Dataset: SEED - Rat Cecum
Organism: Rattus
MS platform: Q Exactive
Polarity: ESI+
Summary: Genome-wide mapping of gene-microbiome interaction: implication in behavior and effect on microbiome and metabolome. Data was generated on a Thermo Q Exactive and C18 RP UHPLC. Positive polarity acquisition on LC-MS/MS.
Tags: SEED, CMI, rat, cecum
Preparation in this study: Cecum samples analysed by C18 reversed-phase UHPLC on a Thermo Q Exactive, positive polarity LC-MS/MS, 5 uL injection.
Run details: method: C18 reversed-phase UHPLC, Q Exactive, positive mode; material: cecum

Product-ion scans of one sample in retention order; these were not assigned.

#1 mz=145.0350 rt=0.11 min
| mass | Abund |
| ----- | ----- |
| 62.9296 | 2 |
| 84.9597 | 23 |
| 97.0079 | 7 |
| 102.9705 | 3 |
| 104.0092 | 3 |
| 121.9661 | 16 |
| 122.0190 | 100 |
| 126.9559 | 6 |

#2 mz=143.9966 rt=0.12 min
| mass | Abund |
| ----- | ----- |
| 78.9971 | 3 |
| 83.9297 | 2 |
| 84.9375 | 3 |
| 84.9597 | 100 |
| 97.0075 | 12 |
| 102.0130 | 5 |
| 102.9482 | 6 |
| 102.9701 | 17 |
| 120.0234 | 38 |
| 120.9805 | 5 |
| 121.9662 | 8 |
| 122.0191 | 44 |

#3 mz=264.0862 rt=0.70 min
| mass | Abund |
| ----- | ----- |
| 87.0440 | 55 |
| 132.0451 | 7 |
| 136.0392 | 13 |
| 148.0754 | 11 |
| 160.0390 | 29 |
| 160.0755 | 53 |
| 163.0867 | 10 |
| 176.0704 | 24 |
| 182.1282 | 29 |
| 194.0802 | 20 |
| 202.0863 | 9 |
| 204.0651 | 30 |
| 218.0811 | 10 |
| 222.0764 | 58 |
| 234.2507 | 7 |
| 246.0758 | 77 |
| 247.0787 | 14 |
| 264.0846 | 100 |

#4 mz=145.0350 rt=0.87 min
| mass | Abund |
| ----- | ----- |
| 84.9597 | 11 |
| 97.0075 | 2 |
| 118.0649 | 31 |
| 121.9659 | 19 |
| 122.0191 | 100 |

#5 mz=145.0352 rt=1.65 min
| mass | Abund |
| ----- | ----- |
| 84.9597 | 19 |
| 97.0076 | 8 |
| 117.0697 | 3 |
| 121.9661 | 17 |
| 122.0191 | 100 |

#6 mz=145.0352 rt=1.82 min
| mass | Abund |
| ----- | ----- |
| 62.9294 | 2 |
| 78.9973 | 2 |
| 84.9598 | 20 |
| 97.0076 | 9 |
| 102.9704 | 2 |
| 104.0087 | 3 |
| 121.9663 | 15 |
| 122.0192 | 100 |

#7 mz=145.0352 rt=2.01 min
| mass | Abund |
| ----- | ----- |
| 84.9598 | 15 |
| 97.0079 | 7 |
| 102.9702 | 2 |
| 121.9660 | 17 |
| 122.0191 | 100 |
| 145.0356 | 2 |

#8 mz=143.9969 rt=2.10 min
| mass | Abund |
| ----- | ----- |
| 84.9597 | 100 |
| 97.0075 | 17 |
| 102.0129 | 6 |
| 102.9702 | 16 |
| 120.0235 | 51 |
| 120.9806 | 5 |
| 121.9659 | 18 |
| 122.0192 | 65 |

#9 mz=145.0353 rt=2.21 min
| mass | Abund |
| ----- | ----- |
| 62.9295 | 5 |
| 84.9596 | 15 |
| 97.0076 | 8 |
| 103.9558 | 2 |
| 104.0087 | 5 |
| 121.9660 | 24 |
| 122.0191 | 100 |

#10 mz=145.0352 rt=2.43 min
| mass | Abund |
| ----- | ----- |
| 62.9293 | 5 |
| 84.9597 | 19 |
| 97.0075 | 8 |
| 103.9556 | 5 |
| 104.0087 | 4 |
| 121.9659 | 25 |
| 122.0191 | 100 |

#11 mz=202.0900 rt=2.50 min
| mass | Abund |
| ----- | ----- |
| 59.0502 | 4 |
| 160.0757 | 100 |
| 170.0603 | 7 |

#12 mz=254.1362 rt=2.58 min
| mass | Abund |
| ----- | ----- |
| 87.0313 | 5 |
| 98.0258 | 5 |
| 158.1927 | 6 |
| 254.1365 | 100 |

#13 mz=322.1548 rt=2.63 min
| mass | Abund |
| ----- | ----- |
| 84.0809 | 28 |
| 101.0600 | 6 |
| 176.0707 | 7 |
| 222.1020 | 46 |
| 322.1540 | 100 |

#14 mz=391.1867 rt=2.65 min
| mass | Abund |
| ----- | ----- |
| 184.8187 | 5 |
| 273.1221 | 41 |
| 284.3156 | 6 |
| 330.7291 | 6 |
| 366.1039 | 7 |
| 391.1855 | 100 |

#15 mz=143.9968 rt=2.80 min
| mass | Abund |
| ----- | ----- |
| 60.9868 | 3 |
| 62.9294 | 3 |
| 78.9972 | 9 |
| 84.9597 | 100 |
| 97.0075 | 25 |
| 102.0128 | 7 |
| 102.9703 | 15 |
| 103.9553 | 3 |
| 104.0089 | 2 |
| 104.9516 | 2 |
| 120.0234 | 86 |
| 120.9649 | 2 |
| 120.9806 | 4 |
| 121.0268 | 3 |
| 121.9659 | 39 |
| 122.0191 | 88 |

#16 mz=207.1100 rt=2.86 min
| mass | Abund |
| ----- | ----- |
| 74.0981 | 7 |
| 84.9597 | 83 |
| 102.9705 | 13 |
| 125.9866 | 11 |
| 143.9967 | 31 |
| 165.1019 | 100 |
| 186.0248 | 7 |
| 207.1125 | 86 |

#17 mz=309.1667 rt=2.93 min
| mass | Abund |
| ----- | ----- |
| 59.0171 | 5 |
| 65.9637 | 5 |
| 202.7819 | 6 |
| 309.1688 | 100 |

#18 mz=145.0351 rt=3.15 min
| mass | Abund |
| ----- | ----- |
| 62.9294 | 8 |
| 84.9596 | 14 |
| 97.0074 | 7 |
| 103.9555 | 2 |
| 104.0084 | 5 |
| 117.0695 | 6 |
| 121.9660 | 35 |
| 122.0190 | 100 |

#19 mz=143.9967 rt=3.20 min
| mass | Abund |
| ----- | ----- |
| 60.9581 | 10 |
| 60.9868 | 3 |
| 62.9293 | 7 |
| 78.9972 | 9 |
| 79.0180 | 7 |
| 84.9597 | 95 |
| 88.0228 | 3 |
| 97.0075 | 30 |
| 102.0128 | 10 |
| 102.9701 | 17 |
| 103.9556 | 7 |
| 120.0235 | 95 |
| 120.9806 | 3 |
| 121.0266 | 2 |
| 121.9660 | 38 |
| 122.0191 | 100 |

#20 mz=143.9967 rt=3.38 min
| mass | Abund |
| ----- | ----- |
| 60.9581 | 6 |
| 60.9868 | 3 |
| 62.9294 | 3 |
| 78.9972 | 8 |
| 79.0181 | 10 |
| 84.9597 | 100 |
| 88.0232 | 7 |
| 97.0075 | 26 |
| 102.0130 | 10 |
| 102.9703 | 13 |
| 103.9555 | 4 |
| 104.0085 | 2 |
| 120.0234 | 79 |
| 120.9650 | 2 |
| 120.9805 | 3 |
| 121.9659 | 46 |
| 122.0190 | 99 |

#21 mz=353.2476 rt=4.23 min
| mass | Abund |
| ----- | ----- |
| 81.0698 | 7 |
| 95.0851 | 10 |
| 126.8645 | 5 |
| 131.0849 | 6 |
| 133.1020 | 6 |
| 145.1006 | 6 |
| 157.1008 | 22 |
| 159.1166 | 9 |
| 169.1018 | 6 |
| 185.1323 | 6 |
| 197.1317 | 12 |
| 211.1485 | 10 |
| 237.9818 | 7 |
| 239.1796 | 6 |
| 313.3402 | 6 |
| 317.2246 | 8 |
| 335.2365 | 19 |
| 353.2499 | 100 |

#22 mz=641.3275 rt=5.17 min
| mass | Abund |
| ----- | ----- |
| 129.8901 | 3 |
| 172.8944 | 3 |
| 202.0838 | 4 |
| 212.0659 | 31 |
| 224.0656 | 100 |
| 315.1665 | 15 |
| 337.1496 | 57 |
| 338.1496 | 4 |
| 349.1519 | 5 |

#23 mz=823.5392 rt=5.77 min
| mass | Abund |
| ----- | ----- |
| 75.9237 | 5 |
| 413.2356 | 42 |
| 431.2451 | 57 |
| 432.2516 | 9 |
| 449.2558 | 100 |
| 450.2561 | 6 |
| 467.2691 | 10 |
| 511.7257 | 6 |
| 515.2127 | 6 |
| 770.8555 | 6 |
| 787.1531 | 6 |

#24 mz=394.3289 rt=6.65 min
| mass | Abund |
| ----- | ----- |
| 230.8859 | 7 |
| 233.9309 | 7 |
| 269.9688 | 8 |
| 350.0454 | 7 |
| 352.2827 | 11 |
| 353.2839 | 8 |
| 394.3299 | 100 |

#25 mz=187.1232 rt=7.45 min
| mass | Abund |
| ----- | ----- |
| 81.9781 | 3 |
| 83.0861 | 5 |
| 88.0218 | 34 |
| 122.9645 | 9 |
| 145.1021 | 4 |
| 145.9807 | 7 |
| 187.1228 | 100 |

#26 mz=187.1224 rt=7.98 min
| mass | Abund |
| ----- | ----- |
| 57.9623 | 2 |
| 59.9906 | 2 |
| 88.0215 | 20 |
| 90.0786 | 2 |
| 95.0996 | 2 |
| 122.9639 | 15 |
| 145.1019 | 3 |
| 145.9796 | 2 |
| 187.1225 | 100 |

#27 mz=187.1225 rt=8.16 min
| mass | Abund |
| ----- | ----- |
| 51.0162 | 2 |
| 76.9972 | 2 |
| 83.0857 | 3 |
| 88.0215 | 19 |
| 122.9647 | 15 |
| 130.9353 | 2 |
| 145.9805 | 3 |
| 187.1226 | 100 |

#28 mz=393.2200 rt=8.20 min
| mass | Abund |
| ----- | ----- |
| 74.0770 | 5 |
| 186.1151 | 5 |
| 307.1348 | 9 |
| 309.1495 | 11 |
| 311.1655 | 18 |
| 329.1767 | 100 |
| 347.1878 | 28 |

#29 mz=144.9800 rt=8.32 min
| mass | Abund |
| ----- | ----- |
| 62.9294 | 19 |
| 103.9554 | 13 |
| 121.9660 | 100 |
| 144.9820 | 4 |

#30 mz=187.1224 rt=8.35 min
| mass | Abund |
| ----- | ----- |
| 52.9167 | 2 |
| 83.0853 | 3 |
| 88.0213 | 18 |
| 116.1062 | 2 |
| 122.9645 | 13 |
| 145.9807 | 2 |
| 187.1223 | 100 |

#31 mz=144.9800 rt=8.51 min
| mass | Abund |
| ----- | ----- |
| 62.9294 | 21 |
| 103.9555 | 12 |
| 121.9660 | 100 |
| 144.9820 | 5 |

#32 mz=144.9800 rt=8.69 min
| mass | Abund |
| ----- | ----- |
| 62.9294 | 21 |
| 103.9554 | 14 |
| 121.9660 | 100 |
| 144.9820 | 4 |

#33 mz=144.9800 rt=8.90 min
| mass | Abund |
| ----- | ----- |
| 62.9294 | 20 |
| 103.9554 | 14 |
| 121.9660 | 100 |
| 144.9820 | 5 |

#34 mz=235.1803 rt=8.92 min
| mass | Abund |
| ----- | ----- |
| 63.9513 | 6 |
| 176.1430 | 11 |
| 230.1422 | 7 |
| 235.1817 | 100 |

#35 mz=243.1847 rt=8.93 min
| mass | Abund |
| ----- | ----- |
| 78.0044 | 4 |
| 102.9642 | 4 |
| 184.8889 | 7 |
| 243.1851 | 100 |

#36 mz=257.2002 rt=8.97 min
| mass | Abund |
| ----- | ----- |
| 53.0255 | 4 |
| 87.9769 | 13 |
| 143.9857 | 6 |
| 148.8566 | 7 |
| 158.0961 | 6 |
| 257.2003 | 100 |

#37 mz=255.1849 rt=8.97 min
| mass | Abund |
| ----- | ----- |
| 112.1191 | 6 |
| 120.9531 | 7 |
| 133.1369 | 7 |
| 255.1851 | 100 |

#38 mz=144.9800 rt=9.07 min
| mass | Abund |
| ----- | ----- |
| 62.9294 | 18 |
| 103.9555 | 14 |
| 120.9648 | 3 |
| 121.9660 | 100 |
| 144.9816 | 4 |

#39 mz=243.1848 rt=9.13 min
| mass | Abund |
| ----- | ----- |
| 103.8524 | 6 |
| 181.1396 | 6 |
| 187.1587 | 7 |
| 230.2115 | 6 |
| 243.1850 | 100 |

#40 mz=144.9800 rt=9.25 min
| mass | Abund |
| ----- | ----- |
| 62.9294 | 18 |
| 103.9554 | 16 |
| 120.9648 | 2 |
| 121.9659 | 100 |
| 144.9819 | 4 |

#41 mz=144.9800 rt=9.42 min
| mass | Abund |
| ----- | ----- |
| 62.9294 | 18 |
| 103.9554 | 12 |
| 120.9648 | 2 |
| 121.9660 | 100 |
| 144.9819 | 4 |

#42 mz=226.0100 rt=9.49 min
| mass | Abund |
| ----- | ----- |
| 78.0133 | 100 |

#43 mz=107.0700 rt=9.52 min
| mass | Abund |
| ----- | ----- |
| 67.0273 | 7 |
| 71.0079 | 7 |
| 73.0770 | 7 |
| 79.0542 | 8 |
| 90.9338 | 8 |
| 91.0541 | 10 |
| 92.0498 | 9 |
| 107.0729 | 100 |

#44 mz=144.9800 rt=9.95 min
| mass | Abund |
| ----- | ----- |
| 62.9294 | 19 |
| 103.9553 | 14 |
| 121.9660 | 100 |

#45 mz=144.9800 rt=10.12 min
| mass | Abund |
| ----- | ----- |
| 62.9293 | 19 |
| 103.9554 | 15 |
| 121.9659 | 100 |
| 144.9826 | 4 |

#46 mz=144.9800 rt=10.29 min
| mass | Abund |
| ----- | ----- |
| 62.9294 | 18 |
| 103.9554 | 13 |
| 121.9659 | 100 |
| 144.9820 | 5 |

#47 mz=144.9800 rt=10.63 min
| mass | Abund |
| ----- | ----- |
| 62.9293 | 19 |
| 103.9554 | 13 |
| 121.9659 | 100 |
| 144.9820 | 5 |

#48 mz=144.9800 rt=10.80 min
| mass | Abund |
| ----- | ----- |
| 62.9294 | 18 |
| 103.9554 | 12 |
| 121.9660 | 100 |
| 144.9815 | 3 |

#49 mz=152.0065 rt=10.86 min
| mass | Abund |
| ----- | ----- |
| 66.9975 | 11 |
| 73.9374 | 11 |
| 88.0043 | 100 |
| 89.0022 | 16 |
| 97.0098 | 57 |
| 111.0211 | 14 |
| 133.9758 | 12 |
| 148.0106 | 14 |

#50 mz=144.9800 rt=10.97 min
| mass | Abund |
| ----- | ----- |
| 62.9293 | 18 |
| 103.9555 | 11 |
| 121.9659 | 100 |
| 144.9828 | 3 |

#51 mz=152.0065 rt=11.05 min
| mass | Abund |
| ----- | ----- |
| 65.0684 | 11 |
| 88.0044 | 100 |
| 97.0096 | 68 |
| 111.0200 | 16 |
| 115.9640 | 19 |
| 133.1755 | 13 |

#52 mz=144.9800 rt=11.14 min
| mass | Abund |
| ----- | ----- |
| 62.9294 | 18 |
| 103.9558 | 11 |
| 121.9660 | 100 |
| 144.9820 | 3 |

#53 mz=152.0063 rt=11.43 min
| mass | Abund |
| ----- | ----- |
| 88.0042 | 100 |
| 97.0095 | 62 |
| 111.0199 | 15 |
| 115.9640 | 12 |

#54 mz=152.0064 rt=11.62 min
| mass | Abund |
| ----- | ----- |
| 88.0045 | 100 |
| 89.0015 | 16 |
| 97.0098 | 37 |
| 111.0203 | 23 |
| 115.9640 | 22 |

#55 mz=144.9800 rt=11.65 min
| mass | Abund |
| ----- | ----- |
| 62.9294 | 22 |
| 103.9554 | 15 |
| 121.9659 | 100 |
| 144.9816 | 3 |

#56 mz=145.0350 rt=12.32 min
| mass | Abund |
| ----- | ----- |
| 62.9293 | 5 |
| 78.9972 | 2 |
| 84.9597 | 10 |
| 97.0076 | 8 |
| 102.9701 | 2 |
| 103.9554 | 3 |
| 104.0084 | 4 |
| 121.9660 | 29 |
| 122.0191 | 100 |
| 126.9554 | 3 |
| 145.0351 | 2 |
